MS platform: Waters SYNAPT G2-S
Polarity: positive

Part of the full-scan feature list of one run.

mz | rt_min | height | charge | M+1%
671.4303 | 15.22 | 1.5e4 | 1 | 65
513.3874 | 15.22 | 1.4e4 | 1 | 42
383.3289 | 15.22 | 8.6e3 | 1 | 37
308.0248 | 15.22 | 7.9e3 | - | -
692.6149 | 15.22 | 7.0e3 | 1 | 48
487.3066 | 15.22 | 6.7e3 | - | -
666.4123 | 15.22 | 5.9e3 | - | -
776.2303 | 15.22 | 5.2e3 | - | -
732.5415 | 15.22 | 5.1e3 | - | -
626.2131 | 15.22 | 5.0e3 | - | -
376.2685 | 15.22 | 4.9e3 | - | -
459.1304 | 15.22 | 4.3e3 | - | -
282.9933 | 15.22 | 4.2e3 | - | -
388.3560 | 15.22 | 4.1e3 | - | -
354.3178 | 15.22 | 4.0e3 | - | -
573.4143 | 15.22 | 4.0e3 | - | -
371.0614 | 15.22 | 3.7e3 | - | -
772.6099 | 15.22 | 3.6e3 | - | -
774.2488 | 15.22 | 3.6e3 | - | -
357.3141 | 15.22 | 3.3e3 | - | -
596.5075 | 15.22 | 3.1e3 | - | -
386.3457 | 15.22 | 3.1e3 | - | -
415.0347 | 15.22 | 2.9e3 | - | -
541.4195 | 15.22 | 2.8e3 | - | -
567.3670 | 15.22 | 2.7e3 | - | -
654.5982 | 15.22 | 2.6e3 | - | -
677.4602 | 15.22 | 2.6e3 | - | -
333.3333 | 15.22 | 2.5e3 | - | -
531.4051 | 15.31 | 1.0e5 | 1 | 31
355.0687 | 15.31 | 5.0e4 | 1 | 34
622.4677 | 15.31 | 4.0e4 | 1 | 49
553.3869 | 15.31 | 3.6e4 | 1 | 41
569.3601 | 15.31 | 3.4e4 | 1 | 39
519.4030 | 15.31 | 2.7e4 | 1 | 26
511.3912 | 15.31 | 2.4e4 | - | -
371.0995 | 15.31 | 2.3e4 | 1 | 36
579.2235 | 15.31 | 2.0e4 | 1 | 54
281.0504 | 15.31 | 1.8e4 | 1 | 27
666.5992 | 15.31 | 1.6e4 | 1 | 51
546.3382 | 15.31 | 1.5e4 | 1 | 52
341.0169 | 15.31 | 1.4e4 | 1 | 34
664.5144 | 15.31 | 1.3e4 | 1 | 50
524.4494 | 15.31 | 1.2e4 | 1 | 35
593.5102 | 15.31 | 1.1e4 | 1 | 47
550.4281 | 15.31 | 1.1e4 | - | -
507.1845 | 15.31 | 1.1e4 | - | -
429.0868 | 15.31 | 1.0e4 | 1 | 45
562.3118 | 15.31 | 1.0e4 | 1 | 57
663.4494 | 15.31 | 1.0e4 | 1 | 44
445.1182 | 15.31 | 1.0e4 | - | -
635.1905 | 15.31 | 9.5e3 | 3 | 149
631.4898 | 15.31 | 8.0e3 | 1 | 57
579.4046 | 15.31 | 7.8e3 | - | -
617.5092 | 15.31 | 6.5e3 | 1 | 48
294.0093 | 15.31 | 6.5e3 | - | -
621.5423 | 15.31 | 5.6e3 | - | -
607.4902 | 15.31 | 5.3e3 | - | -
636.1910 | 15.31 | 5.2e3 | 3 | 125
623.3555 | 15.31 | 5.0e3 | - | -
467.3742 | 15.31 | 4.9e3 | - | -
446.1184 | 15.31 | 4.9e3 | - | -
649.4997 | 15.31 | 4.8e3 | - | -
619.3618 | 15.31 | 4.8e3 | - | -
605.3828 | 15.31 | 4.6e3 | - | -
507.4232 | 15.31 | 4.6e3 | - | -
252.9829 | 15.31 | 4.3e3 | - | -
653.5310 | 15.31 | 4.3e3 | - | -
454.2763 | 15.31 | 4.2e3 | - | -
700.2314 | 15.31 | 4.1e3 | 1 | 71
506.3848 | 15.31 | 4.1e3 | - | -
600.4273 | 15.31 | 4.0e3 | - | -
529.3143 | 15.31 | 3.8e3 | - | -
723.5382 | 15.31 | 3.7e3 | - | -
545.3851 | 15.31 | 3.6e3 | - | -
240.2317 | 15.31 | 3.6e3 | - | -
721.5049 | 15.31 | 3.6e3 | - | -
698.5811 | 15.31 | 3.5e3 | - | -
251.1275 | 15.31 | 3.4e3 | - | -
346.2759 | 15.31 | 3.3e3 | - | -
427.3909 | 15.31 | 3.1e3 | - | -
708.5129 | 15.31 | 3.1e3 | - | -
482.3095 | 15.31 | 3.1e3 | - | -
491.1536 | 15.31 | 3.0e3 | - | -
585.4264 | 15.31 | 2.9e3 | - | -
658.4867 | 15.31 | 2.9e3 | - | -
728.5455 | 15.31 | 2.9e3 | - | -
490.4092 | 15.31 | 2.9e3 | - | -
755.3225 | 15.31 | 2.8e3 | - | -
449.2547 | 15.31 | 2.8e3 | - | -
642.3253 | 15.31 | 2.8e3 | - | -
611.5216 | 15.31 | 2.7e3 | - | -
788.6049 | 15.37 | 1.7e4 | 1 | 56
832.6318 | 15.37 | 1.5e4 | 1 | 56
744.5786 | 15.37 | 1.4e4 | 1 | 40
589.4580 | 15.37 | 1.4e4 | 1 | 42
702.2126 | 15.37 | 8.4e3 | 1 | 54
593.2363 | 15.37 | 6.7e3 | 1 | 49
637.3521 | 15.37 | 6.2e3 | - | -
453.3543 | 15.37 | 5.7e3 | - | -
619.2157 | 15.37 | 5.4e3 | - | -
385.3448 | 15.37 | 5.3e3 | - | -
728.5862 | 15.37 | 5.1e3 | - | -
445.3861 | 15.37 | 4.9e3 | - | -
558.3963 | 15.37 | 4.3e3 | - | -
586.4291 | 15.37 | 4.3e3 | - | -
386.3980 | 15.37 | 4.1e3 | - | -
667.4037 | 15.37 | 3.8e3 | - | -
699.5911 | 15.37 | 3.0e3 | - | -
509.3223 | 15.37 | 3.0e3 | - | -
459.3831 | 15.37 | 2.6e3 | - | -
692.5407 | 15.37 | 2.3e3 | - | -
284.2943 | 15.45 | 2.5e4 | - | -
700.5528 | 15.45 | 1.9e4 | 1 | 39
656.5276 | 15.45 | 1.8e4 | 1 | 43
612.5016 | 15.45 | 1.6e4 | 1 | 36
568.4752 | 15.45 | 1.5e4 | 1 | 37
769.2952 | 15.45 | 1.2e4 | - | -
419.3712 | 15.45 | 1.1e4 | 1 | 41
149.0232 | 15.45 | 8.2e3 | - | -
463.3964 | 15.45 | 7.3e3 | 1 | 43
480.4237 | 15.45 | 6.3e3 | 1 | 45
310.3094 | 15.45 | 5.5e3 | - | -
375.3444 | 15.45 | 4.4e3 | - | -
582.4899 | 15.45 | 4.0e3 | - | -
458.4697 | 15.52 | 5.3e4 | 1 | 35
667.4766 | 15.52 | 1.2e4 | - | -
413.2642 | 15.52 | 7.0e3 | - | -
368.4238 | 15.52 | 5.6e3 | - | -
131.0635 | 15.52 | 5.4e3 | - | -
393.2961 | 15.52 | 3.9e3 | - | -
429.2389 | 15.52 | 3.8e3 | - | -
467.3844 | 15.52 | 3.5e3 | - | -
338.3405 | 15.52 | 3.4e3 | - | -
405.3560 | 15.60 | 1.2e4 | - | -
341.3038 | 15.60 | 6.9e3 | - | -
621.3570 | 15.60 | 6.0e3 | - | -
663.2530 | 15.60 | 5.7e3 | 1 | 67
124.0869 | 15.60 | 3.2e3 | - | -
551.3180 | 15.60 | 3.0e3 | - | -
397.1611 | 15.60 | 2.5e3 | - | -
647.2810 | 15.60 | 2.4e3 | - | -
548.4227 | 15.66 | 1.8e4 | 2 | 74
539.9101 | 15.66 | 8.9e3 | 2 | 76
179.0354 | 15.80 | 9.4e3 | - | -
181.0335 | 15.80 | 4.7e3 | - | -
182.9621 | 15.80 | 3.5e3 | - | -
120.9821 | 15.80 | 3.5e3 | - | -
156.0421 | 15.80 | 3.4e3 | 1 | 18
198.9402 | 15.86 | 1.7e4 | - | -
125.9863 | 15.86 | 1.4e4 | - | -
110.0087 | 15.86 | 7.5e3 | - | -
232.8898 | 15.86 | 5.5e3 | - | -
140.9605 | 15.86 | 4.5e3 | - | -
100.9570 | 15.86 | 3.1e3 | - | -
200.9375 | 15.86 | 2.4e3 | - | -
214.9169 | 15.94 | 4.1e4 | - | -
230.8897 | 15.94 | 2.3e4 | - | -
282.9042 | 15.94 | 8.4e3 | - | -
229.8931 | 15.94 | 7.4e3 | - | -
228.9324 | 15.94 | 6.5e3 | - | -
344.8732 | 15.94 | 5.4e3 | - | -
350.8921 | 15.94 | 3.8e3 | - | -
186.9001 | 15.94 | 3.1e3 | - | -
298.8772 | 15.94 | 3.1e3 | - | -
244.9051 | 15.94 | 2.5e3 | - | -
245.8654 | 15.94 | 2.5e3 | - | -
202.2279 | 16.00 | 5.5e3 | 1 | 20
238.8841 | 16.00 | 5.1e3 | - | -
105.9630 | 16.00 | 4.6e3 | - | -
149.9526 | 16.00 | 4.4e3 | - | -
146.9801 | 16.00 | 2.9e3 | - | -
107.9600 | 16.00 | 2.8e3 | - | -
194.1174 | 16.00 | 2.7e3 | - | -
151.9497 | 16.00 | 2.4e3 | - | -
103.9558 | 16.08 | 9.8e3 | - | -
141.9587 | 16.08 | 9.4e3 | 1 | 5
192.9398 | 16.08 | 7.6e3 | - | -
246.8621 | 16.08 | 5.2e3 | - | -
105.9539 | 16.08 | 4.6e3 | - | -
194.9355 | 16.08 | 3.0e3 | - | -
254.8560 | 16.08 | 2.8e3 | - | -
144.9823 | 16.14 | 6.2e3 | - | -
208.9123 | 16.20 | 5.9e3 | - | -
181.9858 | 16.20 | 3.6e3 | - | -
249.9387 | 16.20 | 2.3e3 | - | -
104.0088 | 16.28 | 9.0e3 | - | -
206.9167 | 16.28 | 3.1e3 | - | -
198.9570 | 16.28 | 2.5e3 | - | -
196.9618 | 16.33 | 2.5e3 | - | -
145.0354 | 16.41 | 2.3e3 | - | -
102.0132 | 16.80 | 6.6e3 | - | -
230.9285 | 17.02 | 3.0e3 | - | -
193.9299 | 19.00 | 2.4e3 | - | -
